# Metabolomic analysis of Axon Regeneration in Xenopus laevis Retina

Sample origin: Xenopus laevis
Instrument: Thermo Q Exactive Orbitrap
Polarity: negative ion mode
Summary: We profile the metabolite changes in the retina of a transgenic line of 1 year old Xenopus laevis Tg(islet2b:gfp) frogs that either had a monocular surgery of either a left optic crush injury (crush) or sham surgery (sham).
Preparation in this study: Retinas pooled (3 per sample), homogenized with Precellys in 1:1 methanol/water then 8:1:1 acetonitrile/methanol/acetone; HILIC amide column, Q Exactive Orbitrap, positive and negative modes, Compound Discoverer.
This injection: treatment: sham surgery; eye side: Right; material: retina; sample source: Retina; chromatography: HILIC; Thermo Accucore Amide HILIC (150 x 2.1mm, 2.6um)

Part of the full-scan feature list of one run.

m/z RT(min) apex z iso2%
174.094 0.08 5.4e4 - -
105.959 0.08 3.6e4 - -
172.064 0.08 8.3e3 - -
438.243 0.08 8.0e3 - -
87.717 0.08 7.4e3 - -
158.072 0.08 7.2e3 - -
146.907 0.08 7.1e3 - -
257.768 0.08 6.8e3 - -
144.056 0.08 4.8e3 - -
247.810 0.08 4.0e3 - -
124.954 0.08 3.9e3 - -
172.083 0.10 4.9e4 - -
177.865 0.10 3.7e4 - -
98.906 0.10 2.1e4 - -
144.893 0.10 1.8e4 - -
91.001 0.10 1.7e4 - -
126.935 0.10 1.6e4 - -
165.902 0.10 1.5e4 - -
134.860 0.10 1.3e4 - -
146.891 0.10 1.1e4 - -
128.932 0.10 8.6e3 - -
112.980 0.10 6.6e3 - -
91.000 0.10 5.9e3 - -
173.108 0.12 4.3e3 - -
172.090 0.13 4.4e4 - -
138.005 0.13 3.6e4 - -
235.926 0.13 2.4e4 - -
172.078 0.13 9.6e3 - -
225.897 0.13 4.4e3 - -
145.050 0.13 4.2e3 - -
218.130 0.13 3.5e3 - -
178.815 0.15 5.6e4 - -
170.870 0.15 4.4e4 - -
176.817 0.15 3.8e4 - -
135.970 0.15 3.1e4 - -
121.912 0.15 1.5e4 - -
188.933 0.15 1.3e4 - -
180.812 0.15 1.2e4 - -
172.101 0.15 9.7e3 - -
127.896 0.15 9.2e3 - -
186.001 0.15 8.3e3 - -
156.873 0.15 7.0e3 - -
158.870 0.15 5.5e3 - -
224.803 0.17 4.8e4 - -
309.959 0.17 4.2e4 1 -
160.843 0.17 3.8e4 - -
125.899 0.17 3.3e4 - -
118.004 0.17 2.7e4 - -
246.125 0.17 2.6e4 - -
387.078 0.17 2.5e4 - -
144.894 0.17 2.5e4 - -
191.855 0.17 2.0e4 - -
433.236 0.17 1.6e4 - -
214.880 0.17 1.6e4 - -
484.265 0.17 1.5e4 - -
172.094 0.17 1.4e4 - -
220.100 0.17 1.1e4 - -
172.026 0.17 1.1e4 - -
518.075 0.17 1.1e4 - -
100.904 0.17 1.1e4 - -
789.475 0.17 9.5e3 - -
161.864 0.17 9.4e3 - -
100.903 0.17 9.3e3 - -
350.008 0.17 7.4e3 - -
87.720 0.17 7.4e3 - -
107.955 0.17 7.3e3 - -
228.935 0.17 7.2e3 - -
215.132 0.17 7.2e3 - -
216.877 0.17 7.1e3 - -
87.718 0.17 6.8e3 - -
512.296 0.17 6.7e3 - -
87.719 0.17 6.7e3 - -
182.810 0.17 5.3e3 - -
165.007 0.17 5.3e3 - -
636.370 0.17 5.0e3 - -
348.011 0.17 4.8e3 - -
425.204 0.17 4.4e3 - -
308.171 0.17 4.1e3 - -
265.139 0.17 3.5e3 - -
93.007 0.19 3.8e4 - -
135.019 0.19 1.5e4 - -
137.008 0.19 1.2e4 - -
185.865 0.19 1.2e4 - -
436.072 0.19 1.1e4 - -
108.934 0.19 9.0e3 - -
288.087 0.19 6.4e3 - -
236.081 0.19 6.0e3 - -
337.081 0.19 5.9e3 - -
131.035 0.19 5.6e3 - -
172.066 0.19 4.7e3 - -
84.989 0.19 4.7e3 - -
156.870 0.19 4.2e3 - -
188.861 0.19 4.0e3 - -
193.815 0.20 5.1e4 - -
230.986 0.22 4.0e3 - -
107.993 0.26 2.7e4 - -
112.982 0.26 2.1e4 - -
218.088 0.26 6.9e3 - -
90.993 0.26 5.2e3 - -
91.011 0.26 3.4e3 - -
392.187 0.26 3.3e3 - -
180.973 0.27 5.3e4 - -
156.056 0.27 4.3e4 1 -
128.959 0.27 3.7e4 - -
248.961 0.27 3.5e4 - -
166.833 0.27 3.2e4 - -
441.682 0.27 2.6e4 - -
190.004 0.27 2.5e4 - -
439.685 0.27 2.5e4 - -
226.801 0.27 2.2e4 - -
163.839 0.27 2.2e4 - -
264.136 0.27 2.1e4 - -
316.948 0.27 1.8e4 - -
129.975 0.27 1.8e4 - -
132.864 0.27 1.6e4 - -
209.061 0.27 1.6e4 - -
287.152 0.27 1.5e4 - -
443.679 0.27 1.3e4 - -
117.018 0.27 1.2e4 - -
423.208 0.27 1.2e4 - -
277.131 0.27 1.1e4 - -
249.099 0.27 1.1e4 - -
118.930 0.27 7.1e3 - -
169.873 0.27 7.0e3 - -
228.799 0.27 6.4e3 - -
137.024 0.27 6.1e3 - -
359.200 0.27 5.8e3 - -
114.016 0.27 5.5e3 - -
171.870 0.27 5.0e3 - -
215.892 0.27 5.0e3 - -
135.075 0.27 4.6e3 - -
154.923 0.27 4.5e3 - -
201.821 0.27 3.8e3 - -
144.991 0.29 5.8e4 - -
194.988 0.29 5.8e4 - -
328.128 0.29 5.6e4 1 -
135.970 0.29 5.5e4 - -
118.004 0.29 4.8e4 - -
250.112 0.29 4.7e4 - -
222.080 0.29 4.7e4 - -
256.050 0.29 4.5e4 1 35
228.994 0.29 4.3e4 - -
178.977 0.29 4.2e4 - -
236.096 0.29 3.9e4 1 33
232.109 0.29 3.8e4 1 -
344.979 0.29 3.8e4 1 -
206.013 0.29 3.7e4 - -
418.081 0.29 3.7e4 1 -
300.097 0.29 3.7e4 1 -
336.078 0.29 3.5e4 - -
220.814 0.29 3.5e4 - -
314.113 0.29 3.2e4 1 -
382.164 0.29 3.2e4 - -
422.230 0.29 3.1e4 - -
82.953 0.29 3.0e4 - -
203.799 0.29 3.0e4 - -
259.817 0.29 2.8e4 - -
218.817 0.29 2.6e4 - -
102.956 0.29 2.4e4 - -
219.091 0.29 2.2e4 - -
209.833 0.29 2.0e4 - -
197.812 0.29 1.9e4 - -
182.988 0.29 1.9e4 - -
321.103 0.29 1.9e4 1 -
262.976 0.29 1.7e4 - -
224.077 0.29 1.6e4 - -
311.169 0.29 1.6e4 - -
287.078 0.29 1.6e4 - -
180.989 0.29 1.5e4 - -
368.084 0.29 1.4e4 - -
252.109 0.29 1.4e4 - -
248.973 0.29 1.4e4 - -
352.073 0.29 1.3e4 - -
437.688 0.29 1.3e4 - -
116.927 0.29 1.3e4 - -
318.088 0.29 1.3e4 - -
384.161 0.29 1.2e4 - -
362.970 0.29 1.2e4 - -
279.056 0.29 1.2e4 - -
468.078 0.29 1.1e4 - -
156.877 0.29 1.1e4 - -
239.760 0.29 1.1e4 - -
419.221 0.29 1.1e4 - -
104.953 0.29 1.1e4 - -
131.035 0.29 1.1e4 - -
89.023 0.29 1.1e4 - -
140.004 0.29 1.0e4 - -
119.946 0.29 1.0e4 - -
438.244 0.29 1.0e4 - -
183.920 0.29 9.9e3 - -
152.925 0.29 9.1e3 - -
209.004 0.29 9.1e3 - -
197.801 0.29 8.8e3 - -
115.003 0.29 8.7e3 - -
253.827 0.29 8.6e3 - -
309.067 0.29 8.4e3 - -
223.002 0.29 8.2e3 - -
296.982 0.29 7.9e3 - -
308.172 0.29 7.7e3 - -
445.676 0.29 7.4e3 - -
